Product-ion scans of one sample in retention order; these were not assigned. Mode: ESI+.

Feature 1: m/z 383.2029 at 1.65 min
# Mass	Abund
125.0954	20
183.0990	76
184.1009	19
211.0630	19
219.0186	19
221.0788	19
221.1220	22
223.0941	82
224.1024	28
225.0428	19
225.0737	26
225.1099	100
226.1128	20
231.0571	23
252.1358	18
297.0119	23
312.0713	23
327.1671	22

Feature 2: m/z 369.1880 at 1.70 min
# Mass	Abund
118.0963	23
143.1021	24
183.1007	100
184.0981	27
187.1344	23
188.1065	25
198.0785	23
206.0502	23
207.1062	25
209.0783	53
239.1346	28
247.0887	23
251.1266	25
264.1642	32
323.1676	23
333.1568	23
347.1819	23
367.2146	28

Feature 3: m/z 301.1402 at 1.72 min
# Mass	Abund
109.1032	22
122.1006	25
125.0932	20
137.0593	49
151.0615	24
162.0736	21
163.0622	20
197.0251	23
204.1512	21
222.0950	22
228.1333	27
229.0729	35
253.0394	20
267.1714	20
269.1736	21
270.0811	23
277.9925	21
301.1441	100

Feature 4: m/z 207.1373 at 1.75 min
# Mass	Abund
95.0843	90
99.0425	100
118.0444	81
123.0805	85
125.0932	78
131.0845	77
133.0998	67
147.0723	85
149.0998	96
159.0306	65
161.0602	71
164.0715	67
171.1153	93
179.0565	85
186.0942	67
187.0609	70
191.0876	78
195.0543	83

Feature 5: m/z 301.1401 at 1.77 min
# Mass	Abund
92.0574	31
100.9949	31
109.0658	32
115.0739	25
119.0683	33
123.0823	31
137.0588	26
143.1056	49
183.1040	26
185.1001	26
187.1125	27
207.1344	24
217.0897	32
226.0229	25
245.0704	33
258.2522	24
273.1180	25
301.1398	100

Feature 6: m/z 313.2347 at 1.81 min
# Mass	Abund
95.0862	8
125.0642	9
130.0531	11
141.0617	8
152.1102	10
181.0866	9
183.1012	11
199.0610	8
200.0980	8
219.0184	10
225.1093	9
237.0944	10
253.1911	8
273.0721	10
295.1576	9
311.1831	11
311.2708	9
313.2354	100

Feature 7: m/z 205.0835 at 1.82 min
# Mass	Abund
97.0640	33
102.0887	31
109.0429	32
114.0589	39
123.0823	31
130.0882	49
139.0525	31
144.1037	38
145.0540	30
149.0268	35
162.9986	35
168.1093	40
169.1228	42
175.0752	40
182.0680	34
184.0791	33
187.0947	33
205.0849	100

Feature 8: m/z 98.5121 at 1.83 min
# Mass	Abund
81.0685	34
87.0034	100

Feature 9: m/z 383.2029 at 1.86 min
# Mass	Abund
123.0493	29
169.0516	23
181.0805	50
183.1000	18
195.0979	20
197.0782	24
209.0375	24
209.0814	29
211.0862	22
223.0949	62
223.1273	29
224.0965	60
225.1105	100
227.0927	21
271.0491	19
331.2048	19
349.0776	23
367.2181	18

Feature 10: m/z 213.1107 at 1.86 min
# Mass	Abund
82.0272	36
91.0531	35
95.0475	39
106.0434	45
107.0821	40
112.1161	35
130.0923	47
141.0973	42
151.0803	35
153.0894	62
165.0509	36
171.0984	60
184.0928	36
194.1226	39
196.1360	40
203.1073	38
209.0519	51
213.1113	100

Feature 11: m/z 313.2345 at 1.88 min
# Mass	Abund
91.0549	15
95.0871	29
133.0861	14
157.0861	15
165.1301	17
176.9770	17
181.0838	21
181.1242	14
183.1015	16
188.0766	20
194.0838	16
195.0627	15
208.1273	16
223.0531	14
256.2627	14
289.0521	14
296.0807	14
313.2365	100

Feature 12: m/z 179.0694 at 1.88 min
# Mass	Abund
97.0641	34
123.0427	24
130.0464	35
134.9410	27
135.0842	33
136.0796	25
137.0526	22
143.1093	33
145.0302	30
146.0447	34
147.0389	30
155.1635	14
157.0487	36
160.1407	11
167.0645	35
173.0897	35
177.0617	10
179.0683	100

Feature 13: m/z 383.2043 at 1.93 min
# Mass	Abund
123.1088	17
179.0834	17
181.0599	12
181.0843	18
183.0998	29
193.0796	14
197.1115	13
209.0774	13
211.0927	12
211.1264	13
223.0961	100
225.1089	60
232.0674	16
247.0945	16
273.1313	13
289.0891	13
305.0866	13
305.1491	16

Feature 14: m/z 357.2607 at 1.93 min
# Mass	Abund
101.0269	13
144.0645	14
163.1129	14
181.0813	20
183.1000	27
187.0908	14
189.0429	14
196.0996	14
199.0962	28
201.1005	19
239.1407	14
241.1462	13
264.0802	18
269.1506	17
273.0721	16
282.1411	13
328.1363	13
357.2602	100

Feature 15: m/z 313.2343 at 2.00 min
# Mass	Abund
99.0402	18
127.0755	20
147.0435	17
160.0628	18
165.0995	22
171.0400	23
179.0673	19
181.0851	28
193.1184	19
197.1228	25
199.0956	18
226.0232	18
252.2053	22
263.0798	22
275.2020	19
278.1749	21
298.1720	17
313.2353	100

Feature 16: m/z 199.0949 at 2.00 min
# Mass	Abund
97.0602	43
117.9387	51
119.0858	43
123.0466	82
125.0243	65
137.0962	50
138.1001	41
140.0476	44
147.0604	44
152.9550	56
157.0039	50
171.1260	40
172.0529	44
173.0740	41
181.1251	40
189.0813	45
197.0782	60
199.0920	100

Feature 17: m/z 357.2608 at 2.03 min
# Mass	Abund
183.0368	24
183.0676	17
183.0982	28
195.0688	17
197.1115	18
203.0222	20
203.0788	21
225.1135	19
250.1351	16
253.1311	18
279.0732	21
286.0953	19
313.0764	17
314.0550	20
339.2853	24
355.1955	20
355.2852	22
357.2616	100

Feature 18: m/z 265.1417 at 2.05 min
# Mass	Abund
85.1020	84
93.0711	45
95.0881	46
137.0995	37
139.0806	42
149.0924	39
152.8246	45
181.1054	37
189.1331	36
191.1837	36
197.0278	40
205.0770	42
206.1215	39
215.0325	35
232.0704	49
236.0762	44
243.0514	43
265.1410	100

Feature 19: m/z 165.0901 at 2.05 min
# Mass	Abund
82.0685	24
84.9582	27
90.0013	19
100.9669	22
107.0447	19
111.9982	18
121.0965	25
123.0805	35
124.9709	24
133.0286	23
137.0739	24
137.0949	23
140.9828	21
147.9706	18
149.0252	19
149.0414	20
155.0569	21
165.0893	100

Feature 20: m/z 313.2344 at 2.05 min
# Mass	Abund
96.0833	10
101.0049	10
111.0408	8
112.0886	10
125.1005	10
141.0915	8
150.0625	9
151.0382	8
160.0853	12
165.0201	12
179.0858	8
233.0102	10
238.1211	8
245.0674	14
277.1180	11
279.2002	9
284.1047	9
313.2364	100

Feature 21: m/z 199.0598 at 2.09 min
# Mass	Abund
81.0685	29
99.0425	28
115.0676	33
121.0681	30
123.0433	59
123.0845	31
139.0760	58
140.0452	68
141.0453	28
155.0717	43
163.0712	28
173.0739	31
180.1089	27
181.0857	35
183.1026	45
183.1418	47
191.1013	29
199.0574	100

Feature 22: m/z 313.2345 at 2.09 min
# Mass	Abund
97.0621	15
99.0484	14
142.1264	15
143.1069	16
155.0669	14
155.1114	19
156.8918	15
169.0567	19
189.0019	14
211.0774	18
218.0839	17
236.1557	17
242.0981	16
248.1802	14
257.1513	15
295.2329	16
311.2534	14
313.2362	100

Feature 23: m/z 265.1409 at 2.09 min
# Mass	Abund
85.0983	23
95.0850	25
124.0791	23
125.0954	24
158.9930	25
170.0819	27
189.8967	25
205.0982	27
205.1380	30
207.1046	25
211.0947	26
224.0875	23
224.9991	27
229.1108	24
231.1326	35
237.0578	26
244.1223	26
265.1402	100

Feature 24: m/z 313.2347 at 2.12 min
# Mass	Abund
97.0347	16
118.0467	12
127.1479	13
130.1587	13
133.0998	15
136.0449	13
137.0578	15
161.1310	13
181.0921	12
183.0954	15
183.1392	13
201.0950	13
213.0926	18
237.0885	15
246.1113	14
293.2060	13
311.1483	18
313.2371	100

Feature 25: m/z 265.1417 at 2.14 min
# Mass	Abund
98.9871	25
99.0504	21
99.0781	18
141.0925	21
155.1139	19
159.0807	18
161.0981	25
189.1219	21
197.0725	19
204.0816	25
207.0102	18
219.0715	25
224.0428	18
224.9990	19
229.1068	20
229.1391	18
242.0981	23
265.1404	100

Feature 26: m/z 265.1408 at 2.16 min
# Mass	Abund
121.0681	19
133.0998	19
159.0432	21
161.0300	21
165.0877	18
165.1684	21
169.1033	26
189.0976	20
189.1303	24
200.1010	19
215.0431	20
221.0918	19
226.0022	19
231.1372	18
243.0394	19
248.0362	20
249.1908	23
265.1416	100

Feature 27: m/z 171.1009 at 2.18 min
# Mass	Abund
84.9664	24
87.0423	22
97.0700	18
99.0425	19
107.0848	33
109.1032	20
125.0932	28
127.0787	22
136.9949	19
137.0275	17
153.0885	34
153.9450	19
154.9902	20
155.1066	35
158.0569	33
163.0038	18
167.9857	18
171.0995	100

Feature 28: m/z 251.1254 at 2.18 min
# Mass	Abund
84.0799	12
110.0668	14
125.0963	19
126.0623	14
139.0362	11
151.1630	14
159.1159	12
169.1085	11
171.1024	12
175.0096	16
185.1138	11
189.0485	11
192.0617	11
209.1159	12
222.0151	11
233.1321	11
235.1334	12
251.1245	100

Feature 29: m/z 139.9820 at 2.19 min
# Mass	Abund
79.0195	27
95.0877	47
97.0650	26
98.9547	27
111.0807	20
114.0908	29
116.9636	27
118.0445	26
120.9763	26
121.0286	28
122.9721	21
123.0805	37
125.0954	25
126.9590	16
128.0208	25
130.0510	9
131.9738	24
139.9823	100

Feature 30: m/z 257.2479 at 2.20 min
# Mass	Abund
109.1017	45
131.0777	62
131.1073	42
133.0700	84
141.0551	48
165.0943	42
171.1024	51
190.0256	48
215.1172	42
216.0980	44
220.2147	44
221.1155	41
228.0721	52
235.0552	50
236.0977	41
251.1078	44
253.0584	39
257.2451	100

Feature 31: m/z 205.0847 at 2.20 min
# Mass	Abund
87.0405	21
88.0711	24
95.0830	26
97.0641	27
105.0731	26
116.8616	21
121.0485	26
123.0827	36
125.0976	26
145.9318	26
146.0880	30
147.0435	24
147.1158	27
149.0251	24
169.0843	45
189.1359	22
191.0656	26
205.0809	100

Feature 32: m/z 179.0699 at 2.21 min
# Mass	Abund
97.0269	18
97.0641	12
105.0334	48
107.0550	16
115.0164	25
115.0441	34
128.0387	27
138.0758	29
139.9519	19
143.1045	16
146.0423	27
160.1105	17
161.0931	13
163.0786	25
164.0487	30
165.0943	18
168.0527	26
179.0703	100

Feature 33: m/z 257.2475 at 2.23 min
# Mass	Abund
98.0735	21
101.0610	20
113.0380	22
153.0977	19
155.0522	19
164.0895	22
167.0801	25
181.0468	20
186.0782	22
201.0613	20
215.1290	22
225.0486	20
239.0887	20
239.1273	20
239.1383	22
239.1656	39
255.1248	21
257.2455	100

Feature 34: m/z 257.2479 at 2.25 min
# Mass	Abund
85.1021	22
89.0627	28
103.0726	36
107.0880	20
137.0587	28
141.0997	18
143.1093	18
147.1158	19
177.0062	20
177.1252	18
181.1189	18
185.0473	18
201.0415	19
215.0764	18
217.0372	19
239.1993	19
242.9992	20
257.2508	100

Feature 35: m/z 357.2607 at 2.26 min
# Mass	Abund
149.0925	21
183.0581	20
183.1018	33
195.0973	42
197.1025	30
199.0114	22
199.1236	26
207.0847	33
225.0707	20
225.1103	29
236.0917	23
273.0625	21
280.0814	20
298.0785	25
323.1928	27
340.1466	20
355.2836	58
357.2588	100

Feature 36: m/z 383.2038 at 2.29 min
# Mass	Abund
165.0891	28
181.0460	36
181.1027	32
183.0988	100
195.1070	28
197.0808	29
199.1459	43
206.0901	37
221.0769	30
223.0931	79
225.1069	79
226.1096	56
295.1986	29
322.0927	37
333.2627	28
366.0833	32
381.1858	38
383.1981	29

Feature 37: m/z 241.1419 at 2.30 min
# Mass	Abund
99.0464	35
123.0801	40
149.0996	35
151.1066	34
153.0606	39
155.0688	38
163.0786	45
169.1083	36
172.0952	47
179.0671	68
181.1252	42
183.1025	52
185.0791	36
189.1331	35
192.0836	34
195.0709	34
207.1358	59
241.1435	100

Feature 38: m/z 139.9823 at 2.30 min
# Mass	Abund
93.0711	27
95.0452	21
95.0862	45
97.0636	43
98.0695	18
98.9535	43
103.0552	16
105.0710	30
113.0984	25
116.9690	39
120.9762	17
121.0331	43
121.9700	15
122.0369	18
122.0544	25
123.0823	29
139.9819	100

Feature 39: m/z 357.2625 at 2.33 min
# Mass	Abund
111.0785	24
152.0441	30
152.0882	26
158.0418	23
173.0634	24
183.0976	33
184.0657	28
195.0986	25
217.0721	24
223.0974	23
235.0967	30
241.0721	23
252.0977	24
281.0829	26
328.0982	25
340.0926	26
355.2836	34
357.2598	100

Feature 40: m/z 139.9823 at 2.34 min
# Mass	Abund
79.0124	24
85.0286	18
92.0593	17
93.0692	17
95.0483	24
97.0636	31
98.9554	18
100.0362	17
111.0681	23
111.0848	19
113.0949	21
118.0466	21
119.0640	26
121.9666	18
122.0940	18
123.0792	21
127.9644	19
139.9815	100

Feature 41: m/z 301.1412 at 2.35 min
# Mass	Abund
92.0612	23
101.0609	32
137.0590	53
139.0768	23
143.1068	23
151.0700	23
155.0445	23
183.1095	34
215.0646	28
223.0870	27
228.0660	24
235.1455	24
247.1476	24
255.1340	24
260.1695	23
277.0882	27
299.1452	34
301.1383	100

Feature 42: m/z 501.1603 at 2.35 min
# Mass	Abund
131.0913	32
179.0193	26
183.1014	26
187.1262	28
225.1138	43
233.0710	26
271.0096	26
273.1773	26
281.1036	30
283.0769	30
299.1398	28
347.0633	26
377.0894	28
384.0469	30
389.1559	28
392.1146	26
398.0736	30
501.1558	100

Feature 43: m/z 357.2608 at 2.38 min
# Mass	Abund
139.0432	48
154.0510	23
173.1341	23
179.0459	24
183.0993	24
185.1164	24
192.9912	22
194.1114	29
195.0931	27
201.0413	20
211.0947	21
216.0848	24
317.0604	24
319.0884	25
323.1855	21
325.1290	27
355.2746	69
357.2607	100

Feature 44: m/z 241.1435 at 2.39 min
# Mass	Abund
99.0413	73
126.0645	54
143.9667	59
153.0520	48
153.0926	48
168.0552	51
175.1225	55
179.0352	51
181.0499	48
181.0840	48
183.1020	70
205.0810	60
207.1360	77
215.1578	61
218.0750	58
222.1453	50
224.1250	48
241.1405	100

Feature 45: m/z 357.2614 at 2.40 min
# Mass	Abund
109.0284	19
154.0880	18
167.0424	24
171.0971	18
184.1099	20
195.0625	20
199.0854	21
205.0782	19
212.0750	26
224.0814	24
237.0332	20
253.0994	20
258.1436	21
271.1143	24
286.0247	20
317.1417	21
355.2843	39
357.2586	100

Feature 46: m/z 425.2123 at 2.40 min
# Mass	Abund
158.0793	17
166.0638	15
183.1027	38
188.1283	15
209.1178	18
223.0925	90
224.0964	16
225.1116	100
239.0867	15
239.1302	16
241.0536	16
241.1014	25
261.0649	18
265.1404	18
291.0916	17
291.1555	17
334.1161	17
351.1492	22

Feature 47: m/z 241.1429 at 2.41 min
# Mass	Abund
99.0434	58
99.0781	39
138.0907	45
153.0976	41
159.9872	36
179.1124	39
180.0555	40
181.0492	45
181.0847	51
183.0972	81
189.1249	57
199.0876	46
207.1395	37
222.9995	46
223.1348	57
225.0795	47
225.1463	51
241.1402	100

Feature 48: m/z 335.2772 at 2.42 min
# Mass	Abund
133.0814	54
137.0599	94
139.0807	54
143.1021	60
151.0931	74
167.0737	100
171.0347	57
185.1949	61
197.0278	70
199.0842	77
202.0659	69
213.0547	54
267.0641	54
272.9408	56
294.1544	64
300.1757	62
301.1340	61
329.1238	59

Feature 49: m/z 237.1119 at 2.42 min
# Mass	Abund
95.0823	56
99.1157	59
125.0642	89
141.0972	86
157.0836	60
178.0577	56
178.1028	74
179.1443	54
185.0299	56
193.1238	57
194.1197	89
195.1015	60
197.0445	89
218.0956	93
219.1333	58
219.1686	61
221.2070	80
237.1091	100

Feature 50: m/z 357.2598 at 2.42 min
# Mass	Abund
123.0823	33
124.9331	17
153.0262	20
157.0811	20
157.1060	17
169.0541	25
172.1362	17
183.0611	18
184.1062	20
197.1171	20
218.0164	20
227.1152	19
268.0136	19
329.1382	23
338.2278	17
355.1678	27
355.2790	38
357.2600	100

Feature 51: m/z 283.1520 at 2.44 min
# Mass	Abund
115.0760	31
121.1023	19
127.0418	17
139.1134	25
140.1118	17
143.0735	15
153.0581	15
175.1488	15
190.1186	15
193.0933	16
220.1201	15
223.0882	18
247.1304	15
248.2426	16
259.0291	15
265.1453	19
265.2499	29
283.1543	100

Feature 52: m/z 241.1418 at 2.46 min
# Mass	Abund
83.0439	50
107.0837	61
125.0967	53
127.0753	100
130.0553	69
169.0358	52
179.0723	52
195.1346	50
197.0499	65
207.1370	77
210.0387	56
218.0608	54
223.0979	88
225.1141	80
225.1470	66
229.0907	59
229.1118	59
241.1432	94

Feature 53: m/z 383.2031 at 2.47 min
# Mass	Abund
83.0838	22
168.1014	22
177.0694	29
179.1069	24
180.0927	29
183.1005	54
185.0919	26
195.0680	22
195.0974	30
209.0314	30
211.0396	21
223.0930	100
224.0932	21
265.0565	25
275.0070	23
285.1409	21
301.1027	22
310.2053	23

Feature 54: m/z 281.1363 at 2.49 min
# Mass	Abund
95.0494	21
97.0307	26
121.0681	23
123.0779	18
127.0799	19
145.1024	19
149.0230	46
150.0285	19
151.0847	22
169.0565	38
174.9674	18
183.1027	20
187.1425	23
206.0844	24
263.0442	20
263.2151	23
265.1426	27
281.1380	100

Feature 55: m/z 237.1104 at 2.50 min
# Mass	Abund
110.0292	49
111.1288	42
128.1039	40
133.0699	44
139.0736	46
145.0996	52
158.0618	56
172.0997	42
174.1007	44
181.0840	44
189.0866	46
193.0796	52
193.1404	46
194.1197	46
197.1199	44
206.0873	54
217.0839	56
237.1107	100

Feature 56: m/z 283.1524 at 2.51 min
# Mass	Abund
97.0640	16
99.0438	18
114.0895	10
116.1063	9
125.0931	17
147.0819	12
153.0901	9
161.0980	10
169.0669	10
200.0727	11
219.1390	9
239.2451	10
261.1034	10
263.1408	10
264.2094	10
265.1393	16
266.1810	11
283.1516	100

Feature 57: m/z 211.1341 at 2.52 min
# Mass	Abund
99.0436	100
109.1028	83
114.0652	57
119.0835	62
125.9863	52
127.0754	66
129.0507	52
130.0871	52
136.0865	56
151.0651	55
158.1067	56
167.0689	84
167.1080	57
171.0606	65
182.0832	53
183.0986	54
183.1228	56
193.0832	67

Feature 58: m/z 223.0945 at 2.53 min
# Mass	Abund
99.0760	5
105.0689	6
107.0857	4
109.1072	5
123.1153	5
133.0515	4
138.0986	5
163.0761	5
165.1032	4
183.0264	4
187.0879	4
187.1260	5
190.0636	6
193.0877	5
195.0596	4
200.0895	4
205.0848	6
223.0938	100

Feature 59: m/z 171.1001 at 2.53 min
# Mass	Abund
97.9888	18
99.0483	16
101.0248	22
107.0840	17
109.0304	19
111.0823	16
115.0418	16
125.0975	16
126.1023	18
128.0385	17
131.0457	20
135.0818	26
136.0887	16
150.0477	18
153.0901	24
155.1146	19
169.0539	17
171.0993	100

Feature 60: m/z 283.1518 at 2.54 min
# Mass	Abund
89.0609	8
95.0551	8
111.1141	7
113.1328	7
117.0937	7
121.1030	9
123.1153	7
162.0278	8
166.0918	7
196.0688	7
202.0854	9
203.1551	7
221.1222	7
224.1318	10
265.1373	18
267.1627	18
281.1258	10
283.1516	100

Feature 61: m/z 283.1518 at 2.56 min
# Mass	Abund
89.0626	19
112.0865	11
125.0797	12
136.0771	11
161.0626	11
177.1144	11
185.0811	12
211.0714	11
221.1477	14
223.0933	14
238.0780	12
247.1328	14
251.0808	11
253.0866	12
262.0679	12
265.1414	13
266.2166	12
283.1531	100

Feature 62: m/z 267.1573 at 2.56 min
# Mass	Abund
83.0476	11
95.0881	14
99.0840	11
105.0689	11
111.0854	13
147.0819	22
165.0933	17
167.0746	12
174.0743	13
179.1335	11
218.9918	11
223.1062	11
231.1367	26
249.1099	32
249.1472	11
250.1494	21
251.1320	16
267.1569	100

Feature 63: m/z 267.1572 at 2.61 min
# Mass	Abund
79.0531	6
97.0993	6
123.0803	6
137.1322	6
167.1042	7
177.0801	6
201.0216	7
203.0760	6
208.0970	6
208.1415	6
209.1143	7
215.1025	6
221.1568	10
222.1305	7
249.1157	16
249.1494	11
265.1432	18
267.1568	100

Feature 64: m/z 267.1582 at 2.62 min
# Mass	Abund
97.1013	10
99.0425	12
129.0507	13
157.0860	11
167.1074	9
173.0964	16
185.1164	14
203.1396	11
209.1157	15
235.0906	14
249.0264	11
249.1125	39
249.1421	12
249.1864	15
250.1215	10
250.1509	13
251.1391	9
267.1567	100

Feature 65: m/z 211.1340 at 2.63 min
# Mass	Abund
95.0501	32
98.0668	28
101.0508	29
109.0660	28
127.0820	29
135.0846	31
149.1030	31
151.1091	44
153.0903	67
165.0891	43
165.1419	28
167.0685	48
169.1244	47
193.0844	48
193.1255	48
195.1057	28
195.1403	28
211.1349	100

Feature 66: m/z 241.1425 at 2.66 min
# Mass	Abund
93.0691	20
135.0809	23
143.1075	20
146.1046	15
149.0947	27
156.0759	15
164.0790	19
165.0905	19
177.1234	23
179.1079	20
181.0522	17
181.1186	27
207.1015	26
207.1404	20
222.0681	27
222.1558	19
223.1341	33
241.1405	100

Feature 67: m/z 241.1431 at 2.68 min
# Mass	Abund
95.0517	13
101.0597	14
105.0792	13
111.0778	15
125.0642	13
125.0958	15
131.0822	20
153.0912	12
167.1047	20
179.1150	14
181.0495	34
205.1222	25
207.1045	13
207.1363	31
223.1362	18
224.1304	17
225.1520	23
241.1408	100

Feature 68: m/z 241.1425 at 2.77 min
# Mass	Abund
93.0673	16
99.0426	26
115.0761	15
121.0662	18
123.0795	21
143.1106	16
145.1044	13
149.0983	15
161.0964	16
163.1156	13
165.0909	15
181.0814	15
205.1234	16
207.1390	26
223.0975	13
223.1358	16
225.1479	21
241.1399	100

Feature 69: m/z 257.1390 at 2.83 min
# Mass	Abund
97.0665	17
99.0425	20
105.0694	24
133.0655	90
134.0716	15
137.0597	100
138.0642	15
151.0755	17
165.0904	67
175.0752	22
181.1217	15
183.1027	40
209.1157	14
239.0895	17
239.1265	26
240.1329	18
241.1420	18
257.1354	70

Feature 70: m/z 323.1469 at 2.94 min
# Mass	Abund
93.0711	16
143.1044	16
161.1024	17
183.0986	19
198.1007	18
205.1151	23
206.9757	16
207.1358	18
214.1295	18
220.1112	18
237.0361	18
264.1220	17
305.1902	29
307.1922	26
314.0865	19
321.1302	23
321.1670	18
323.1455	100

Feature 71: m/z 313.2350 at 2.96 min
# Mass	Abund
95.0880	16
97.0659	18
101.0600	15
121.1001	16
123.0418	15
133.0629	16
155.0667	15
169.1211	14
195.0837	14
211.0778	18
245.0547	14
255.1274	15
277.1839	19
279.1369	21
280.1375	14
311.1547	16
311.2390	14
313.2335	100

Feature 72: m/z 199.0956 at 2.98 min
# Mass	Abund
91.0283	17
94.0768	19
97.0307	18
99.0444	21
123.0431	33
135.1210	17
139.0752	26
141.0931	30
155.0543	18
155.0704	18
158.0067	20
163.1051	17
179.0590	17
180.0713	17
180.1105	19
181.0850	43
182.1179	23
199.0943	100

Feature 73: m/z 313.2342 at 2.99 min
# Mass	Abund
119.0855	29
126.0889	34
149.0194	26
151.0420	33
165.0897	36
173.1025	27
191.1083	27
195.1485	27
211.0720	62
265.1018	32
272.0577	26
279.1371	68
281.1388	29
296.1870	45
297.0663	26
311.1424	45
311.2004	26
313.2358	100

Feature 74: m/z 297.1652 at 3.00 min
# Mass	Abund
95.0512	24
97.0633	17
107.0467	15
125.0642	16
131.0518	19
135.0772	16
170.0766	16
172.0423	16
191.1020	16
198.1119	15
199.1149	15
203.0666	15
213.0791	15
257.2448	22
263.1302	15
279.1334	26
295.1505	20
297.1678	100

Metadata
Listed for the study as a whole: Homo sapiens, environmental samples
Mass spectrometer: maXis
Preparation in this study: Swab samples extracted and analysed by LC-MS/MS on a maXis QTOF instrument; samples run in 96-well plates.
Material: house floor surface
Title: Amazon skin and environmental samples
